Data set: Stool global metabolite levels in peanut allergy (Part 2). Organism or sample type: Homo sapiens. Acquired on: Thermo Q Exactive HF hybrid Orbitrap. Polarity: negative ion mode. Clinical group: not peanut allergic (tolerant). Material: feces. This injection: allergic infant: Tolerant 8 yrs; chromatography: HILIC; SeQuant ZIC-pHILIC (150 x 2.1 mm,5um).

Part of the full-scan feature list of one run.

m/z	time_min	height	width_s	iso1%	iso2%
287.1501	7.82	1.0e5	13	-	-
177.0662	7.82	8.2e4	10	-	-
119.0164	7.82	7.9e4	13	-	-
188.0347	7.82	6.8e4	10	-	-
82.5341	7.82	6.1e4	13	-	-
228.0276	7.85	2.8e5	18	-	-
160.0398	7.85	2.1e5	13	-	-
143.0706	7.85	1.5e5	16	-	-
287.1037	7.85	1.2e5	18	-	-
504.1619	7.85	1.2e5	11	-	-
171.1387	7.85	1.1e5	10	-	-
182.0478	7.85	1.0e5	6	-	-
186.0766	7.85	9.5e4	14	-	-
117.0185	7.85	7.3e4	11	-	-
184.0974	7.85	6.7e4	10	-	-
254.0669	7.85	6.5e4	13	-	-
166.0537	7.88	2.3e5	25	-	-
121.0401	7.88	1.6e5	8	-	-
137.0238	7.88	1.2e5	11	-	-
206.7492	7.88	7.5e4	16	-	-
92.0206	7.88	5.8e4	27	-	-
157.1227	7.90	1.7e5	46	-	-
121.0289	7.90	1.6e5	30	-	-
171.0770	7.90	1.0e5	19	-	-
201.0402	7.90	1.0e5	21	-	-
122.9748	7.90	9.8e4	16	-	-
243.0984	7.90	6.8e4	8	-	-
428.1199	7.90	6.2e4	10	-	-
153.0289	7.93	2.8e5	16	22	-
231.1236	7.93	2.3e5	18	-	-
159.0657	7.93	2.1e5	13	-	-
409.1252	7.93	2.1e5	15	-	-
301.1406	7.93	2.0e5	27	-	-
221.0564	7.93	1.3e5	19	-	-
217.0714	7.93	9.3e4	18	-	-
299.1250	7.93	8.1e4	21	-	-
114.9354	7.93	7.9e4	10	-	-
156.0659	7.93	6.3e4	13	-	-
122.0239	7.93	5.7e4	27	-	-
99.0076	7.93	5.7e4	32	-	-
128.0710	7.96	3.1e5	21	-	-
182.0488	7.96	2.4e5	13	-	-
140.9857	7.96	2.3e5	11	-	-
117.0549	7.96	2.1e5	12	-	-
165.0302	7.96	1.1e5	12	-	-
150.0659	7.96	1.0e5	16	-	-
152.0651	7.96	1.0e5	16	-	-
125.0349	7.96	8.5e4	31	-	-
269.0670	7.96	7.2e4	12	-	-
189.0874	7.96	7.1e4	10	-	-
204.0300	7.96	6.7e4	16	-	-
131.1174	7.96	6.6e4	16	-	-
206.1028	7.96	5.4e4	16	-	-
107.8777	7.96	4.5e4	22	-	-
245.0488	7.98	3.1e5	14	8	-
320.1252	7.98	1.8e5	21	-	-
135.0445	7.98	1.3e5	22	-	-
231.0508	7.98	1.2e5	32	-	-
101.0233	7.98	1.0e5	13	-	-
125.0347	7.98	9.7e4	28	-	-
87.0077	7.98	8.2e4	19	-	-
290.1252	7.98	7.2e4	13	-	-
389.1350	7.98	7.1e4	13	-	-
151.0829	7.98	6.8e4	10	-	-
150.4111	7.98	6.4e4	14	-	-
279.0659	7.98	6.0e4	13	-	-
394.1255	7.98	5.7e4	8	-	-
173.0927	8.01	3.0e5	22	-	-
267.0735	8.01	2.9e5	19	-	-
147.0293	8.01	2.9e5	14	-	-
153.0286	8.01	2.8e5	16	21	-
351.0831	8.01	2.7e5	11	23	-
99.0442	8.01	2.4e5	14	-	-
185.0563	8.01	1.5e5	22	-	-
255.0985	8.01	1.4e5	19	-	-
238.0833	8.01	1.4e5	18	-	-
203.0555	8.01	1.4e5	13	-	-
152.0640	8.01	1.2e5	11	-	-
437.1235	8.01	1.2e5	13	22	-
247.0823	8.01	1.1e5	29	-	-
277.0930	8.01	1.1e5	36	-	-
103.0392	8.01	8.6e4	16	-	-
227.1285	8.01	8.2e4	34	-	-
96.9689	8.01	7.6e4	5	-	-
271.0938	8.01	6.5e4	14	-	-
107.8739	8.01	6.4e4	13	-	-
115.0573	8.01	5.6e4	16	-	-
233.0968	8.01	5.0e4	10	-	-
160.0504	8.03	2.2e5	16	-	-
263.1403	8.03	7.4e4	11	-	-
86.3593	8.03	5.8e4	13	-	-
96.2209	8.03	5.8e4	27	-	-
121.7796	8.03	5.5e4	34	-	-
129.7631	8.03	5.1e4	11	-	-
77.9401	8.03	5.1e4	38	-	-
70.6933	8.03	4.9e4	34	-	-
152.0343	8.07	2.7e5	8	-	-
131.0838	8.07	2.5e5	18	-	-
166.0539	8.07	2.1e5	63	-	-
197.0561	8.07	1.2e5	14	-	-
304.9735	8.07	1.1e5	16	-	-
140.0057	8.07	8.9e4	6	-	-
261.1822	8.07	8.6e4	14	-	-
201.0876	8.07	7.3e4	11	-	-
127.0394	8.07	6.7e4	13	-	-
80.0106	8.07	6.0e4	11	-	-
252.0992	8.07	5.9e4	10	-	-
172.0248	8.07	5.6e4	10	-	-
114.0552	8.07	5.5e4	16	-	-
271.0769	8.07	5.4e4	13	-	-
155.1071	8.07	5.3e4	14	-	-
432.1172	8.07	5.3e4	8	-	-
102.0550	8.07	5.0e4	8	-	-
100.9847	8.09	3.1e5	24	-	-
131.5394	8.09	1.6e5	13	-	-
93.0336	8.09	1.6e5	32	-	-
336.0654	8.09	1.4e5	25	-	-
229.1082	8.09	1.1e5	18	-	-
349.0715	8.09	1.0e5	16	-	-
142.0502	8.09	9.9e4	19	-	-
185.0927	8.09	9.8e4	21	-	-
132.0931	8.09	9.5e4	19	-	-
327.0866	8.09	7.2e4	5	-	-
126.9044	8.09	7.0e4	9	-	-
95.9791	8.09	6.9e4	45	-	-
184.0610	8.09	6.5e4	18	-	-
123.9015	8.09	6.0e4	11	-	-
342.0866	8.09	5.5e4	6	-	-
276.0991	8.12	2.2e5	16	24	-
143.1073	8.12	1.8e5	66	-	-
139.0353	8.12	1.2e5	23	-	-
319.0825	8.12	1.1e5	15	-	-
256.0825	8.12	9.9e4	24	-	-
255.0621	8.12	8.0e4	13	-	-
165.0552	8.12	6.1e4	8	-	-
79.9559	8.12	5.2e4	6	-	-
242.1033	8.12	4.9e4	22	-	-
248.0774	8.12	4.9e4	20	-	-
176.0019	8.14	1.5e5	13	-	-
275.0772	8.14	1.3e5	27	-	-
138.9774	8.14	1.2e5	14	-	-
145.0501	8.14	9.5e4	22	-	-
174.0401	8.14	9.1e4	11	-	-
98.0238	8.14	8.1e4	16	-	-
277.0499	8.14	6.9e4	8	-	-
327.0759	8.14	6.8e4	8	-	-
225.0767	8.14	6.3e4	16	-	-
143.0343	8.14	5.8e4	18	-	-
76.9690	8.14	5.4e4	47	-	-
231.0871	8.14	5.4e4	19	-	-
151.0394	8.14	4.9e4	8	-	-
96.9762	8.14	4.6e4	35	-	-
363.1087	8.14	4.4e4	16	-	-
138.0191	8.17	2.8e5	14	-	-
202.0178	8.17	1.9e5	16	-	-
193.0173	8.17	1.8e5	15	-	-
249.0615	8.17	1.4e5	38	-	-
265.0933	8.17	1.2e5	25	-	-
219.0508	8.17	1.2e5	22	-	-
209.0486	8.17	8.2e4	30	-	-
197.0455	8.17	7.5e4	16	-	-
245.1395	8.17	7.1e4	22	-	-
212.0755	8.17	7.0e4	17	-	-
149.0407	8.17	6.1e4	16	-	-
262.0937	8.17	5.6e4	6	-	-
130.0613	8.20	1.5e5	6	-	-
117.0550	8.20	1.4e5	11	-	-
265.0921	8.20	1.2e5	16	-	-
85.0284	8.20	1.1e5	22	-	-
241.0829	8.20	1.0e5	18	-	-
286.0931	8.20	1.0e5	24	-	-
177.0765	8.20	1.0e5	19	-	-
212.0925	8.20	9.1e4	19	-	-
200.0563	8.20	9.0e4	27	-	-
278.1246	8.20	8.5e4	24	-	-
289.1404	8.20	7.7e4	22	-	-
181.0503	8.20	6.8e4	16	-	-
364.1514	8.20	6.8e4	31	-	-
314.0733	8.20	5.4e4	21	-	-
306.1197	8.20	5.2e4	13	-	-
183.0327	8.20	4.8e4	10	-	-
356.0837	8.20	4.7e4	8	-	-
328.0883	8.20	4.6e4	15	-	-
234.0982	8.20	4.4e4	24	-	-
133.0500	8.20	4.3e4	6	-	-
119.0341	8.22	3.1e5	8	-	-
243.1236	8.22	1.4e5	18	-	-
203.0292	8.22	1.2e5	16	-	-
100.0391	8.22	7.9e4	27	-	-
121.0573	8.22	7.6e4	16	-	-
96.9687	8.22	6.5e4	29	-	-
102.0551	8.22	6.1e4	8	-	-
293.0880	8.25	2.2e5	22	18	25
114.5471	8.25	2.1e5	15	-	-
216.0987	8.25	1.9e5	13	-	-
149.0425	8.25	1.3e5	8	-	-
100.0396	8.25	1.2e5	22	-	-
432.1627	8.25	8.9e4	11	-	-
157.0502	8.25	8.6e4	20	-	-
188.0560	8.25	8.2e4	32	-	-
